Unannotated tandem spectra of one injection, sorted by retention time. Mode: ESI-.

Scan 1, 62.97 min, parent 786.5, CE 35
mass/charge	281.4	283.2	417.3	419.3	420.3	437.2	699.5	700.4
Height	4	6	7	16	4	6	100	85

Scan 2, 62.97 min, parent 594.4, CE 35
mass/charge	534.3
Height	100

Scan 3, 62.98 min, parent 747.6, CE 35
mass/charge	662.2	688.6	689.6
Height	3	14	100

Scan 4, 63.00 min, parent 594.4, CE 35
mass/charge	534.4
Height	100

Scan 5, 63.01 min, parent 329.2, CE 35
mass/charge	171.1	172.2	183.2	184.3	197.2	209.1	210.2	211.1	212.1	229.2	230.2	291.3	292.3	293.3	294.3	309.4	310.6	311.2	312.3
Height	11	4	5	5	3	6	3	60	35	100	58	5	4	24	17	4	10	29	35

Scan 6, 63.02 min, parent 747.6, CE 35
mass/charge	688.6	689.6
Height	13	100

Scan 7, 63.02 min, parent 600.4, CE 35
mass/charge	540.4
Height	100

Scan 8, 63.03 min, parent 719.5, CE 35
mass/charge	659.5
Height	100

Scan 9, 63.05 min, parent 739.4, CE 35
mass/charge	415.2	506.3	679.2	687.6	688.6	689.7	693.4	702.9	721.5
Height	9	3	4	82	100	58	23	13	5

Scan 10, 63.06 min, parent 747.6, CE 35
mass/charge	688.7	689.6
Height	17	100

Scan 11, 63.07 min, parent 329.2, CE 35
mass/charge	171.1	172.1	183.1	184.2	194.1	199.2	209.1	210.1	211.1	212.1	229.1	230.2	291.3	292.4	293.4	294.3	309.2	311.2	312.3
Height	10	5	4	3	3	3	3	6	57	40	100	75	3	5	13	20	5	32	37

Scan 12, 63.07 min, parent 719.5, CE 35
mass/charge	659.5
Height	100

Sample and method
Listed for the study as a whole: food metagenome, blank sample
Instrument: LTQ-FT (Thermo Fisher Scientific)
Sample: organism: food metagenome; food: Bread
Study: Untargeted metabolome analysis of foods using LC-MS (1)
